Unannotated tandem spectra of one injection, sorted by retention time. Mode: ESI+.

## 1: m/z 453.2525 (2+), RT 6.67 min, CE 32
70.0655 (int. 31)
84.0441 (int. 9)
84.0805 (int. 30)
88.0386 (int. 8)
110.0715 (int. 42)
129.1026 (int. 35)
134.0459 (int. 10)
136.0759 (int. 11)
278.1349 (int. 9)
377.7252 (int. 7)
395.7376 (int. 7)
444.2719 (int. 11)
453.2525 (int. 100)
462.3003 (int. 28)

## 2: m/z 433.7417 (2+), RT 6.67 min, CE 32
70.0652 (int. 100)
84.0439 (int. 19)
84.0811 (int. 38)
108.8246 (int. 18)
110.0710 (int. 43)
141.1037 (int. 22)
213.1245 (int. 57)
279.1573 (int. 19)
363.2108 (int. 28)
372.1860 (int. 16)
411.7654 (int. 18)
460.2529 (int. 32)
495.1938 (int. 17)
557.3024 (int. 26)

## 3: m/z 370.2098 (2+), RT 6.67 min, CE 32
84.0448 (int. 100)
84.0801 (int. 15)
110.0719 (int. 23)
285.6201 (int. 18)
334.1915 (int. 22)
463.3057 (int. 22)
481.3195 (int. 20)

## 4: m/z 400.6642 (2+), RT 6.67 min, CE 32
86.0965 (int. 100)
105.7002 (int. 11)
110.0712 (int. 46)
307.6134 (int. 16)
387.8813 (int. 14)
420.2968 (int. 18)

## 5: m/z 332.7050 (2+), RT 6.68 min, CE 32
55.0547 (int. 8)
72.0809 (int. 100)
110.0714 (int. 32)
213.0980 (int. 18)
237.1342 (int. 7)
300.6906 (int. 15)
309.6964 (int. 41)
310.1979 (int. 12)
312.1662 (int. 12)
314.6890 (int. 10)
426.2765 (int. 13)
444.2851 (int. 16)
529.3038 (int. 11)
547.3129 (int. 25)

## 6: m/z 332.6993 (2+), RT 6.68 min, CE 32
72.0808 (int. 100)
110.0716 (int. 31)
213.0976 (int. 16)
300.6912 (int. 15)
309.6967 (int. 40)
310.1986 (int. 14)
312.1679 (int. 10)
314.6881 (int. 11)
332.6994 (int. 9)
426.2739 (int. 14)
444.2845 (int. 16)
529.3041 (int. 11)
547.3132 (int. 23)
548.3123 (int. 8)

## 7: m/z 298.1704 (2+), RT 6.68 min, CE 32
60.0447 (int. 19)
110.0717 (int. 24)
156.0773 (int. 26)
225.0985 (int. 15)
243.1089 (int. 26)
271.1528 (int. 27)
271.6554 (int. 9)
280.1609 (int. 25)
281.0514 (int. 11)
282.0527 (int. 23)
284.0308 (int. 18)
300.0625 (int. 100)
301.0598 (int. 16)
444.2834 (int. 8)

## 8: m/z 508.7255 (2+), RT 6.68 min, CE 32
84.0446 (int. 27)
84.0805 (int. 19)
86.0967 (int. 23)
102.0557 (int. 26)
110.0715 (int. 74)
129.1021 (int. 26)
136.0757 (int. 100)
191.0671 (int. 29)
391.7017 (int. 19)
433.2687 (int. 48)
449.2112 (int. 31)
486.7320 (int. 83)
487.2328 (int. 35)
508.7324 (int. 41)

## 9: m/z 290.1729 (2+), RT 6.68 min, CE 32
110.0712 (int. 63)
156.0768 (int. 100)
201.1202 (int. 13)
218.8677 (int. 27)
227.1151 (int. 72)
230.9101 (int. 12)
247.5781 (int. 12)
263.1580 (int. 17)
272.1624 (int. 43)
272.6595 (int. 14)
302.7798 (int. 14)
444.2844 (int. 35)
472.2846 (int. 28)
472.8994 (int. 11)

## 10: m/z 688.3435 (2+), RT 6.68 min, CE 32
101.0714 (int. 17)
102.0556 (int. 20)
110.0718 (int. 82)
129.1022 (int. 54)
130.0510 (int. 24)
136.0759 (int. 33)
147.0770 (int. 29)
185.1654 (int. 21)
223.1085 (int. 44)
251.1029 (int. 18)
688.3365 (int. 100)
801.7231 (int. 22)
834.7555 (int. 22)
856.4189 (int. 32)

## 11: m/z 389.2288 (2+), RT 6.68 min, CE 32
70.0650 (int. 18)
84.0445 (int. 11)
84.0810 (int. 44)
110.0716 (int. 42)
120.0809 (int. 100)
121.0842 (int. 9)
129.1027 (int. 17)
136.0758 (int. 15)
182.0824 (int. 8)
389.2320 (int. 56)
418.2693 (int. 16)
456.5698 (int. 6)
462.5833 (int. 8)
462.9174 (int. 11)

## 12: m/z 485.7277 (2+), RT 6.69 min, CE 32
84.0445 (int. 42)
84.0808 (int. 27)
86.0963 (int. 46)
87.0551 (int. 17)
88.0390 (int. 20)
110.0716 (int. 100)
129.1023 (int. 34)
133.0609 (int. 36)
136.0747 (int. 17)
156.0762 (int. 37)
201.1234 (int. 77)
460.2859 (int. 17)
571.6649 (int. 42)
571.9911 (int. 29)

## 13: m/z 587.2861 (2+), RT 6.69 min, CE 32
84.0444 (int. 73)
84.0809 (int. 85)
86.0966 (int. 89)
101.0716 (int. 22)
102.0555 (int. 29)
110.0716 (int. 63)
129.1025 (int. 100)
130.0500 (int. 27)
136.0760 (int. 72)
186.1258 (int. 33)
460.2779 (int. 26)
587.2942 (int. 67)
608.8441 (int. 25)
775.4063 (int. 69)

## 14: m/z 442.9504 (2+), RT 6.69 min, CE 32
72.0809 (int. 100)
84.0444 (int. 29)
84.0808 (int. 73)
86.0959 (int. 19)
110.0714 (int. 97)
127.0872 (int. 27)
129.1021 (int. 35)
186.1251 (int. 36)
195.7332 (int. 21)
201.1253 (int. 21)
433.7250 (int. 33)
485.2476 (int. 32)
517.9418 (int. 24)
518.2717 (int. 55)

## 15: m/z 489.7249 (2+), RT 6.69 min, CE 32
84.0444 (int. 100)
84.0810 (int. 90)
86.0963 (int. 60)
88.0395 (int. 27)
110.0716 (int. 98)
129.1029 (int. 92)
136.0760 (int. 74)
201.1247 (int. 57)
315.1964 (int. 23)
329.2039 (int. 24)
445.2898 (int. 63)
483.2441 (int. 21)
558.2593 (int. 24)
558.7595 (int. 24)

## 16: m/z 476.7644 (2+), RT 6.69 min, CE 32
72.0805 (int. 15)
84.0444 (int. 42)
84.0810 (int. 26)
86.0966 (int. 100)
88.0393 (int. 20)
102.5541 (int. 12)
110.0710 (int. 67)
129.1024 (int. 34)
136.0755 (int. 36)
156.0766 (int. 49)
171.1140 (int. 14)
269.1618 (int. 13)
302.8257 (int. 15)
446.0677 (int. 13)

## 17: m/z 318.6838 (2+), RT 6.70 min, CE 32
60.0814 (int. 22)
84.0451 (int. 18)
85.0289 (int. 100)
110.0718 (int. 60)
156.0782 (int. 50)
202.8743 (int. 46)
218.8686 (int. 64)
220.8857 (int. 61)
241.1449 (int. 28)
249.1063 (int. 24)
267.1149 (int. 18)
292.1610 (int. 20)
304.9432 (int. 37)
322.9548 (int. 44)

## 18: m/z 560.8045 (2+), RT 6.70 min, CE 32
84.0447 (int. 71)
84.0809 (int. 60)
86.0964 (int. 72)
101.0710 (int. 28)
110.0715 (int. 100)
120.0810 (int. 38)
129.1024 (int. 79)
130.0506 (int. 26)
136.0765 (int. 32)
147.0781 (int. 20)
156.0772 (int. 20)
367.2057 (int. 19)
460.2752 (int. 21)
480.2939 (int. 19)

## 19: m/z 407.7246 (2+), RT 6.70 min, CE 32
75.4451 (int. 51)
110.0720 (int. 100)
129.1021 (int. 70)
236.8186 (int. 59)
241.0725 (int. 56)
265.7079 (int. 54)

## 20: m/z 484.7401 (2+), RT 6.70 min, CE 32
84.0445 (int. 68)
87.0554 (int. 27)
110.0714 (int. 40)
133.0609 (int. 100)
136.0757 (int. 41)
195.0879 (int. 26)
315.1943 (int. 20)
333.2089 (int. 15)
476.2316 (int. 17)
499.2927 (int. 21)
527.2898 (int. 32)
545.2963 (int. 31)
690.3558 (int. 15)
836.4216 (int. 21)

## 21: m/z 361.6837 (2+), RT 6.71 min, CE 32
60.0445 (int. 57)
84.0445 (int. 60)
102.0550 (int. 71)
110.0713 (int. 96)
221.1028 (int. 37)
225.0975 (int. 95)
249.0961 (int. 47)
297.1852 (int. 56)
315.1960 (int. 100)
334.6711 (int. 46)
343.6753 (int. 71)
352.6803 (int. 57)
354.1411 (int. 45)
372.1487 (int. 61)

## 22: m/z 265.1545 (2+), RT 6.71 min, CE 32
110.0713 (int. 81)
156.0768 (int. 71)
159.1179 (int. 14)
167.0943 (int. 20)
170.9993 (int. 13)
190.6409 (int. 13)
195.0865 (int. 25)
201.1265 (int. 19)
202.9871 (int. 18)
208.8876 (int. 16)
213.0972 (int. 100)
216.1194 (int. 14)
220.9965 (int. 34)
251.0088 (int. 15)

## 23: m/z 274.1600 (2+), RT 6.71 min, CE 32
60.0447 (int. 20)
110.0716 (int. 67)
121.0274 (int. 64)
151.0403 (int. 19)
156.0777 (int. 58)
167.0346 (int. 62)
197.0457 (int. 38)
213.0970 (int. 100)
214.0683 (int. 20)
216.1200 (int. 19)
256.1534 (int. 18)
259.9029 (int. 31)
265.1549 (int. 48)
265.6546 (int. 18)

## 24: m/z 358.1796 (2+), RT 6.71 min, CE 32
72.0807 (int. 43)
74.0602 (int. 16)
86.0965 (int. 41)
90.0552 (int. 14)
110.0718 (int. 51)
116.0708 (int. 15)
136.0760 (int. 100)
192.3109 (int. 12)
203.1409 (int. 11)
239.1024 (int. 17)
336.1198 (int. 27)
336.1872 (int. 29)
405.2758 (int. 14)
433.2669 (int. 23)

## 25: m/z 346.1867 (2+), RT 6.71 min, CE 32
84.0445 (int. 86)
102.0550 (int. 14)
110.0715 (int. 100)
130.0506 (int. 22)
195.0874 (int. 56)
201.1245 (int. 15)
297.1856 (int. 33)
306.1239 (int. 19)
315.1961 (int. 57)
333.2073 (int. 24)
341.1584 (int. 35)
424.2592 (int. 17)
509.2774 (int. 20)
527.2935 (int. 13)

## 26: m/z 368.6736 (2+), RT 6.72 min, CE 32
88.0395 (int. 55)
110.0719 (int. 90)
201.1265 (int. 24)
225.0976 (int. 25)
235.0834 (int. 19)
253.0932 (int. 100)
271.1061 (int. 30)
297.1869 (int. 60)
302.7917 (int. 22)
315.1964 (int. 100)
333.2072 (int. 38)
347.1085 (int. 21)
350.6646 (int. 43)
386.1324 (int. 78)

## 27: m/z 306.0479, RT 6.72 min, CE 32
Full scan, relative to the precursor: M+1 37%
81.0699 (int. 3)
171.1185 (int. 2)
219.8688 (int. 4)
258.0432 (int. 16)
263.0371 (int. 3)
291.0251 (int. 13)
302.7795 (int. 3)
306.0475 (int. 100)

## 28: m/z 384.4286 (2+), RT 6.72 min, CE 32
84.0441 (int. 52)
110.0723 (int. 35)
120.0796 (int. 23)
202.8731 (int. 28)
208.8829 (int. 43)
218.8681 (int. 46)
220.8830 (int. 23)
276.9434 (int. 28)
294.9591 (int. 35)
308.9333 (int. 30)
322.9507 (int. 34)
368.4167 (int. 100)
368.9168 (int. 84)
467.9080 (int. 28)

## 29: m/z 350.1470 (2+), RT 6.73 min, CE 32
72.0810 (int. 13)
74.0602 (int. 7)
84.0443 (int. 9)
110.0713 (int. 7)
232.1382 (int. 5)
269.6113 (int. 5)
292.6147 (int. 35)
293.1170 (int. 6)
302.8093 (int. 6)
310.6156 (int. 5)
314.6257 (int. 5)
328.1343 (int. 100)
328.6343 (int. 27)
584.2149 (int. 6)

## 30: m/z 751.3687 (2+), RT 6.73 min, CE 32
110.0715 (int. 32)
129.1026 (int. 16)
136.0760 (int. 13)
181.0614 (int. 10)
217.0820 (int. 35)
245.0767 (int. 74)
284.1343 (int. 16)
358.1610 (int. 53)
471.2491 (int. 18)
751.3694 (int. 100)
769.3553 (int. 18)
932.4204 (int. 25)
933.4154 (int. 11)
1031.4990 (int. 13)

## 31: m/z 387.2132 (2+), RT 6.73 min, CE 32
110.0723 (int. 29)
154.0621 (int. 10)
156.0779 (int. 18)
240.1474 (int. 10)
268.1392 (int. 18)
286.1490 (int. 45)
297.1839 (int. 10)
315.1967 (int. 14)
333.2068 (int. 10)
369.2033 (int. 44)
378.2085 (int. 65)
378.7099 (int. 26)
387.2136 (int. 100)
423.2083 (int. 32)

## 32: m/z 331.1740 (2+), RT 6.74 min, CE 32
72.0808 (int. 100)
90.0553 (int. 17)
110.0711 (int. 33)
203.1033 (int. 15)
213.0960 (int. 27)
231.0962 (int. 18)
237.1339 (int. 18)
308.6873 (int. 22)
312.1674 (int. 19)
313.6808 (int. 15)
315.1982 (int. 17)
322.6899 (int. 14)
442.2724 (int. 15)
545.2930 (int. 18)

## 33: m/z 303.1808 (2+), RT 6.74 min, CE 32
70.0653 (int. 58)
72.0809 (int. 32)
110.0714 (int. 48)
156.0768 (int. 100)
235.1186 (int. 13)
253.1293 (int. 17)
255.1427 (int. 27)
285.1708 (int. 30)
285.6715 (int. 16)
288.9314 (int. 13)
294.1751 (int. 22)
315.1973 (int. 20)
444.2863 (int. 14)
472.2869 (int. 12)

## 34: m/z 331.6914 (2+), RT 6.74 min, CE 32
72.0809 (int. 100)
90.0551 (int. 10)
110.0715 (int. 37)
213.0971 (int. 24)
237.1340 (int. 21)
297.1853 (int. 11)
308.6892 (int. 24)
312.1668 (int. 20)
313.6839 (int. 13)
315.1957 (int. 17)
322.6843 (int. 11)
424.2565 (int. 12)
442.2726 (int. 14)
545.2948 (int. 16)

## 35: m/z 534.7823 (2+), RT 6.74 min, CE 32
84.0446 (int. 45)
84.0809 (int. 31)
86.0965 (int. 87)
102.0551 (int. 25)
110.0714 (int. 52)
129.1024 (int. 49)
136.0759 (int. 100)
173.1286 (int. 77)
201.1248 (int. 18)
217.0825 (int. 48)
235.1447 (int. 23)
245.0759 (int. 52)
623.3191 (int. 18)
868.4380 (int. 19)

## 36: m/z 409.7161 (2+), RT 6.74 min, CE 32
70.0655 (int. 16)
84.0444 (int. 13)
84.0809 (int. 29)
86.0965 (int. 100)
88.0397 (int. 18)
103.6438 (int. 13)
110.0714 (int. 18)
129.1032 (int. 33)
132.1025 (int. 34)
137.6532 (int. 11)
166.9879 (int. 12)
368.4141 (int. 14)
574.2465 (int. 16)

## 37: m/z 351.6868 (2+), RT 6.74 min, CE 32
72.0809 (int. 70)
86.0964 (int. 33)
87.0553 (int. 21)
88.0393 (int. 9)
102.0552 (int. 7)
133.0610 (int. 100)
215.1033 (int. 9)
231.0955 (int. 17)
241.0820 (int. 15)
259.0928 (int. 34)
326.1705 (int. 7)
354.1638 (int. 16)
372.1764 (int. 21)
471.2433 (int. 8)

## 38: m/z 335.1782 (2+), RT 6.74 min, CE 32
54.7943 (int. 26)
78.2455 (int. 30)
87.2300 (int. 28)
110.0707 (int. 75)
120.1362 (int. 27)
136.0759 (int. 100)
156.0766 (int. 89)
299.1992 (int. 40)
315.1965 (int. 51)
317.2132 (int. 65)
356.5548 (int. 32)

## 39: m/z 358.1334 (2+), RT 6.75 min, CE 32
70.0660 (int. 8)
72.0810 (int. 15)
74.0604 (int. 10)
84.0445 (int. 7)
86.0963 (int. 100)
110.0718 (int. 14)
116.0706 (int. 84)
201.1234 (int. 13)
229.1547 (int. 26)
237.4900 (int. 7)
243.1338 (int. 58)
279.8863 (int. 7)
279.9749 (int. 7)
336.1198 (int. 11)

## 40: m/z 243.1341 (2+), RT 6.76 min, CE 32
84.0445 (int. 25)
86.0967 (int. 45)
100.1121 (int. 17)
104.1076 (int. 37)
132.1016 (int. 26)
183.1178 (int. 9)
183.9115 (int. 13)
184.9123 (int. 22)
196.9199 (int. 10)
197.1285 (int. 71)
214.9304 (int. 12)
220.8855 (int. 19)
229.0037 (int. 26)
243.1338 (int. 100)

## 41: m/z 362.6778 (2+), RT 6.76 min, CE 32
60.0445 (int. 34)
72.0808 (int. 35)
84.0446 (int. 37)
86.0963 (int. 57)
110.0708 (int. 21)
120.0808 (int. 99)
130.0500 (int. 30)
133.0612 (int. 24)
155.0423 (int. 26)
249.1236 (int. 99)
254.1099 (int. 24)
259.1552 (int. 80)
287.1502 (int. 100)
353.1891 (int. 37)

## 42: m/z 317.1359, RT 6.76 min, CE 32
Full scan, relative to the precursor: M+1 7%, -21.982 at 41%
58.8881 (int. 1)
70.0650 (int. 1)
72.9223 (int. 1)
84.0439 (int. 1)
110.0716 (int. 3)
137.1656 (int. 1)
156.0759 (int. 2)
159.1156 (int. 1)
221.1025 (int. 1)
249.0997 (int. 2)
266.1258 (int. 1)
267.1071 (int. 1)
302.7910 (int. 1)
317.1360 (int. 100)

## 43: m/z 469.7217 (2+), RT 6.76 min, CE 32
84.0445 (int. 42)
86.0962 (int. 16)
102.0550 (int. 24)
110.0713 (int. 100)
213.1287 (int. 15)
279.1782 (int. 19)
297.1849 (int. 52)
315.1973 (int. 21)
378.1416 (int. 30)
433.7029 (int. 30)
442.7035 (int. 16)
469.7264 (int. 17)
552.2080 (int. 19)
570.2180 (int. 74)

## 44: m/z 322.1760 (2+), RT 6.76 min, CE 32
72.0809 (int. 100)
110.0716 (int. 81)
156.0768 (int. 46)
213.0952 (int. 22)
237.1345 (int. 18)
275.1252 (int. 69)
293.1389 (int. 21)
308.6887 (int. 30)
312.1684 (int. 17)
313.6801 (int. 28)
315.1981 (int. 25)
442.2717 (int. 18)
527.2840 (int. 17)
545.2982 (int. 35)

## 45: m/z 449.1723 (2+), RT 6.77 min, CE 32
84.0810 (int. 10)
86.0963 (int. 44)
88.0396 (int. 11)
110.0710 (int. 77)
156.1026 (int. 11)
159.0926 (int. 10)
201.1234 (int. 100)
213.0981 (int. 11)
304.1021 (int. 19)
322.1190 (int. 15)
350.1113 (int. 20)
419.8490 (int. 10)
465.1404 (int. 22)
669.2301 (int. 23)

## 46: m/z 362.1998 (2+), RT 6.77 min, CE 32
60.0445 (int. 13)
84.0442 (int. 11)
86.0967 (int. 22)
110.0720 (int. 9)
120.0810 (int. 95)
130.0501 (int. 27)
147.0768 (int. 6)
243.1333 (int. 19)
249.1235 (int. 100)
259.1551 (int. 46)
287.1503 (int. 54)
344.1883 (int. 7)
353.1929 (int. 10)
362.1949 (int. 86)

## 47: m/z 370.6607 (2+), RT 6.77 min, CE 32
84.0442 (int. 47)
87.6964 (int. 30)
102.0549 (int. 32)
227.1341 (int. 34)
311.1459 (int. 48)
317.1496 (int. 50)
317.6435 (int. 100)
348.3796 (int. 32)
353.1440 (int. 66)
353.6336 (int. 58)
361.6507 (int. 79)
362.1500 (int. 87)
370.6577 (int. 76)
676.3434 (int. 29)

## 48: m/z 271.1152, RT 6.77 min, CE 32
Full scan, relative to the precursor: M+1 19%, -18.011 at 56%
84.9598 (int. 27)
99.0001 (int. 22)
123.0411 (int. 26)
156.0780 (int. 29)
197.0802 (int. 69)
200.9186 (int. 43)
228.9119 (int. 37)
256.9063 (int. 90)
271.1158 (int. 100)

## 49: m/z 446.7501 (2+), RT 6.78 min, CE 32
70.0653 (int. 94)
86.0961 (int. 14)
110.0711 (int. 14)
181.1163 (int. 26)
195.1133 (int. 23)
213.1227 (int. 32)
243.6396 (int. 100)
244.1400 (int. 17)
292.1643 (int. 80)
292.6660 (int. 19)
310.1789 (int. 12)
340.6909 (int. 14)
389.2193 (int. 53)
486.2617 (int. 9)

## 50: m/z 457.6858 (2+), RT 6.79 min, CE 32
86.0965 (int. 25)
88.0394 (int. 10)
110.0714 (int. 32)
141.1023 (int. 9)
156.1020 (int. 13)
183.1128 (int. 6)
201.1234 (int. 100)
202.1260 (int. 7)
229.1185 (int. 9)
253.0932 (int. 14)
349.1254 (int. 5)
367.1361 (int. 5)
482.1635 (int. 6)
686.2527 (int. 16)

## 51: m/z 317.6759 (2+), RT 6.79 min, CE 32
84.0446 (int. 26)
110.0714 (int. 86)
156.0769 (int. 53)
176.0823 (int. 25)
221.1029 (int. 53)
249.0984 (int. 100)
266.1256 (int. 26)
267.1090 (int. 82)
290.6600 (int. 53)
291.1552 (int. 37)
297.1867 (int. 58)
299.6667 (int. 55)
308.6736 (int. 25)
315.1958 (int. 59)

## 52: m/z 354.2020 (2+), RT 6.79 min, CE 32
84.0444 (int. 59)
101.0712 (int. 25)
110.0712 (int. 100)
130.0498 (int. 28)
147.0760 (int. 36)
209.1030 (int. 45)
331.1991 (int. 34)
354.2023 (int. 57)
426.2721 (int. 45)
444.2822 (int. 80)
462.2973 (int. 26)
472.2762 (int. 33)
618.3459 (int. 91)
619.3564 (int. 23)

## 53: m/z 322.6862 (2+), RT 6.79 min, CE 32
72.0807 (int. 100)
110.0709 (int. 71)
156.0789 (int. 27)
190.8745 (int. 26)
208.8834 (int. 37)
213.0990 (int. 23)
218.8699 (int. 44)
237.1340 (int. 18)
275.1261 (int. 28)
297.1855 (int. 19)
308.9305 (int. 39)
313.6825 (int. 24)
322.6853 (int. 32)
442.2689 (int. 23)

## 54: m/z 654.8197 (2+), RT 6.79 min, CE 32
110.0715 (int. 17)
129.1019 (int. 4)
187.1085 (int. 9)
460.2825 (int. 13)
544.7804 (int. 7)
545.2863 (int. 4)
558.7867 (int. 9)
559.2833 (int. 4)
588.3075 (int. 4)
597.3098 (int. 13)
597.8052 (int. 6)
629.2908 (int. 4)
645.8108 (int. 7)
654.8203 (int. 100)

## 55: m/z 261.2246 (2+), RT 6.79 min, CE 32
58.0655 (int. 9)
84.0808 (int. 9)
85.0285 (int. 31)
86.0316 (int. 13)
86.0966 (int. 76)
112.1125 (int. 10)
120.0809 (int. 100)
170.0453 (int. 27)
202.1161 (int. 9)
202.6669 (int. 22)
233.1654 (int. 24)
243.1380 (int. 10)
252.2095 (int. 9)
252.7108 (int. 17)

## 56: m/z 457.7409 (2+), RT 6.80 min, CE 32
86.0965 (int. 23)
88.0394 (int. 10)
110.0714 (int. 31)
141.1023 (int. 9)
156.1019 (int. 13)
183.1132 (int. 5)
201.1235 (int. 100)
202.1262 (int. 7)
229.1186 (int. 8)
253.0931 (int. 14)
349.1252 (int. 5)
367.1359 (int. 5)
482.1640 (int. 6)
686.2531 (int. 15)

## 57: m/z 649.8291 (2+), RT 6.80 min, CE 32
101.0710 (int. 56)
102.0551 (int. 20)
110.0717 (int. 100)
129.1025 (int. 80)
130.0504 (int. 48)
136.0761 (int. 21)
147.0762 (int. 52)
187.1451 (int. 26)
201.1243 (int. 47)
460.2811 (int. 43)
802.4078 (int. 21)
868.9017 (int. 19)
897.4396 (int. 32)
897.9295 (int. 26)

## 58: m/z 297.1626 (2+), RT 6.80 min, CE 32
60.0449 (int. 4)
73.0466 (int. 3)
110.0715 (int. 5)
156.0765 (int. 9)
225.0981 (int. 4)
243.1059 (int. 6)
265.0194 (int. 7)
266.9908 (int. 4)
279.1589 (int. 4)
281.0511 (int. 19)
283.0305 (int. 19)
299.0617 (int. 100)
300.0631 (int. 5)
315.1942 (int. 3)

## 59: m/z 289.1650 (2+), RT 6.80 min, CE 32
110.0712 (int. 57)
156.0770 (int. 100)
181.1103 (int. 11)
201.1289 (int. 11)
209.1042 (int. 28)
227.1144 (int. 58)
271.1532 (int. 38)
272.6226 (int. 14)
289.1691 (int. 66)
297.1850 (int. 37)
298.1895 (int. 15)
315.1948 (int. 36)
316.2002 (int. 11)
470.2665 (int. 22)

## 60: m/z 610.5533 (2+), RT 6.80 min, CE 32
86.0964 (int. 63)
101.0704 (int. 22)
110.0713 (int. 100)
120.0811 (int. 13)
129.0668 (int. 10)
129.1024 (int. 66)
130.1051 (int. 10)
136.0751 (int. 24)
195.0831 (int. 11)
201.1246 (int. 26)
244.0889 (int. 10)
355.1256 (int. 9)
603.9703 (int. 10)
723.3784 (int. 10)

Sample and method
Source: Homo sapiens
Instrument: Thermo Q Exactive HF-X Orbitrap
Clinical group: normal semen quality
Material: seminal plasma
Birth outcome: Live birth
This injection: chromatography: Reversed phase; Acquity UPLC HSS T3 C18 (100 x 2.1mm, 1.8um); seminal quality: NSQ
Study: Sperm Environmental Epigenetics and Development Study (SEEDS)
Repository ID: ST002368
